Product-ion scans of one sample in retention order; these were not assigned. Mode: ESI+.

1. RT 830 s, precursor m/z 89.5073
strong (>30%): 87.004
medium (5-30%): 86.006

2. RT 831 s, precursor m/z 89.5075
strong (>30%): 87.004
medium (5-30%): 86.007
weak (<5%): 77.999

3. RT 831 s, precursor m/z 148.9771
strong (>30%): 131.972 145.969 148.979
medium (5-30%): 88.947 101.957 102.971 107.926 108.960 112.952 113.964 122.969 126.971 128.952 131.930 140.957 141.067 144.985 146.029

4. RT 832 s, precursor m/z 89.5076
strong (>30%): 87.004
medium (5-30%): 86.006
weak (<5%): 77.999

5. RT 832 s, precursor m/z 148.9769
strong (>30%): 90.903 97.967 108.956 113.965 114.968 126.968 128.948 129.959 130.967 131.977 137.072 144.033 145.966 146.915 148.976
medium (5-30%): 131.095 141.958 144.981

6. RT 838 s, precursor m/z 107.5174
strong (>30%): 86.006 87.006 94.992 95.011 96.006 97.010
medium (5-30%): 77.998 79.053 88.932 90.949 99.012 104.018 105.013

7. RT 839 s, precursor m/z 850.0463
strong (>30%): 807.999
medium (5-30%): 675.979 809.006 850.051

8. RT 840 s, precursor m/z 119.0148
strong (>30%): 108.015
medium (5-30%): 76.932 95.015 96.009 97.019 98.011 107.036 108.096 109.020 113.964 114.022 119.012
weak (<5%): 91.967 108.962

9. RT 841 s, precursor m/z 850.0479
strong (>30%): 808.003 850.042
medium (5-30%): 245.936 254.980 655.971 675.987 809.000 810.016
weak (<5%): 175.991 543.975

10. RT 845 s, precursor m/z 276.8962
strong (>30%): 213.924 231.934 254.947 276.897
medium (5-30%): 127.865 169.929 186.932 188.969 195.911 205.938 218.930 229.969 229.997 236.932 251.090 252.877 252.995 254.874

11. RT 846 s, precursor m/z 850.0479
strong (>30%): 807.997 850.051
medium (5-30%): 245.936 248.917 809.007
weak (<5%): 227.927 266.929 563.966 675.984 693.985 807.911

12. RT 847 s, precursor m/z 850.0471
strong (>30%): 808.000 850.051
medium (5-30%): 245.941 523.952 563.976 675.987 808.997
weak (<5%): 359.940

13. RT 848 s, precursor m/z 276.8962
strong (>30%): 169.935 211.926 213.923 231.933
medium (5-30%): 117.993 131.975 173.874 183.910 195.911 218.854 236.937 241.895 245.869 252.895 254.947 255.915 259.867 271.211

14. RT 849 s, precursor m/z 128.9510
strong (>30%): 114.971 127.012
medium (5-30%): 96.958 100.988 114.940 117.005 118.939 118.971 119.975 122.998 124.970

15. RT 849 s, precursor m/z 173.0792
strong (>30%): 130.964 148.978 150.014 173.079
medium (5-30%): 107.947 109.100 110.975 113.955 114.972 124.973 128.986 131.928 143.994 148.945 149.942 150.869 151.021 154.950

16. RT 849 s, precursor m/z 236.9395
strong (>30%): 213.921 231.933
medium (5-30%): 116.975 139.004 143.994 167.902 169.910 169.928 172.965 172.983 173.986 188.965 189.983 195.887 196.921 203.939 208.014 214.926

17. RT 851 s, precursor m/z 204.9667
strong (>30%): 181.952 186.955 204.969
medium (5-30%): 117.926 128.952 129.949 135.942 136.955 144.994 146.065 146.961 158.033 159.959 163.940 168.921 176.977 180.978 200.984

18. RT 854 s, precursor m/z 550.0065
strong (>30%): 526.992
medium (5-30%): 115.961 133.948 133.971 184.953 236.962 250.915 454.924 509.248 525.984 527.496 538.498 539.506
weak (<5%): 151.982 330.957 397.473 487.246 539.014

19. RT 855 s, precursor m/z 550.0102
strong (>30%): 526.988
medium (5-30%): 113.962 115.959 117.957 131.974 133.971 247.932 321.919 470.974 475.197 493.739 493.794 526.027 527.502 527.997 528.503 537.998 538.491

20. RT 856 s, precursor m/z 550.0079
strong (>30%): 526.992
medium (5-30%): 115.960 116.959 133.969 250.910 321.927 341.933 509.333 525.993 526.901 527.493 538.493
weak (<5%): 184.958 194.006 201.874 202.961 212.946 354.705

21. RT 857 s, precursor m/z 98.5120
strong (>30%): 87.005 96.009
medium (5-30%): 90.948 95.014
weak (<5%): 96.034 97.011

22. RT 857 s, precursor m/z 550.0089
strong (>30%): 526.992
medium (5-30%): 115.957 133.969 174.993 175.989 266.931 321.928 342.872 397.387 433.951 470.989 490.240 510.867 518.482 526.493 527.494 538.001 538.496

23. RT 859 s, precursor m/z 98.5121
strong (>30%): 87.005 96.009
medium (5-30%): 77.997 81.996 86.007 88.022 90.006 90.948 95.011 95.992
weak (<5%): 78.986 86.981 87.065 96.982

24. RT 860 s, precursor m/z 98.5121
strong (>30%): 87.005 96.009
medium (5-30%): 90.948 95.025
weak (<5%): 77.996

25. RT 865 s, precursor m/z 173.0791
strong (>30%): 150.014 173.078
medium (5-30%): 88.953 105.033 115.962 122.018 125.973 128.920 130.953 131.969 132.001 141.032 143.996 148.974 149.937 151.958 154.966 156.967

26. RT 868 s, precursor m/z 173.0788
strong (>30%): 150.013 173.077
medium (5-30%): 84.960 112.977 116.070 123.035 125.982 130.010 130.967 132.005 143.999 148.977 148.994 149.920 149.943 150.974 157.959 162.025

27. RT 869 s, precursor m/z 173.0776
strong (>30%): 150.016 173.079
medium (5-30%): 84.959 99.003 112.959 122.019 123.969 125.966 128.990 130.016 131.997 143.999 148.976 149.939 150.969 151.020 154.967 155.109

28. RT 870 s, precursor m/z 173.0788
strong (>30%): 150.014 173.078
medium (5-30%): 83.049 84.957 89.942 92.900 100.944 102.969 110.975 130.965 132.005 135.938 145.988 146.998 148.977 155.977 163.000 169.980

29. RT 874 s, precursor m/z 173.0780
strong (>30%): 132.001 148.976 149.942 150.014 173.077
medium (5-30%): 84.958 90.904 114.961 125.989 129.018 131.933 131.972 143.996 150.977 151.009 151.109 167.950 169.947

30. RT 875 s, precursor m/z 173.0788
strong (>30%): 150.013 173.078
medium (5-30%): 83.011 109.101 112.954 114.094 122.018 125.965 125.990 128.009 131.934 132.009 143.993 148.978 149.941 151.938 155.975 167.954

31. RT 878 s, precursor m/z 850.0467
strong (>30%): 808.002
medium (5-30%): 543.962 584.972 675.971 807.934 809.005 850.052
weak (<5%): 411.946 431.950 451.947 523.953 563.979

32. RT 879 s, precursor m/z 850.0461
strong (>30%): 808.003 850.051
medium (5-30%): 675.977 809.004
weak (<5%): 175.986 243.941 317.938

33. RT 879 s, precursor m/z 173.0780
strong (>30%): 150.014 173.079
medium (5-30%): 84.961 122.019 125.951 127.000 130.968 132.005 143.996 144.980 148.958 148.980 149.938 150.050 156.957 162.009 167.011 167.949

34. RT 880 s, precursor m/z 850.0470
strong (>30%): 808.000 850.051
medium (5-30%): 563.959 675.991 808.998 810.012
weak (<5%): 694.001

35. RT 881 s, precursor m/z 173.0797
strong (>30%): 148.978 150.014 173.077
medium (5-30%): 89.939 90.899 102.966 113.967 125.977 126.950 127.956 131.931 131.954 143.998 145.053 149.990 154.962 162.004 167.952

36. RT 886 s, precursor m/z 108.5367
strong (>30%): 82.986 87.006 90.902 96.012
medium (5-30%): 86.007

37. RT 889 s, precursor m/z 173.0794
strong (>30%): 132.004 150.015 173.078
medium (5-30%): 109.104 112.955 118.911 122.013 125.985 130.968 131.929 143.977 143.993 144.901 146.953 148.968 150.972 155.106 168.018

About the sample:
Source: Mus musculus
Mass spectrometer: Bruker impact HD (Q-TOF)
Preparation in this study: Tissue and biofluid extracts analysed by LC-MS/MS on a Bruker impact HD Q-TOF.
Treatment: saline (vehicle control)
Material: urine
Time: embryonic day 17.5
Study: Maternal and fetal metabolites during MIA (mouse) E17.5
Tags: Microbiome, pregnancy, fetomaternal
Repository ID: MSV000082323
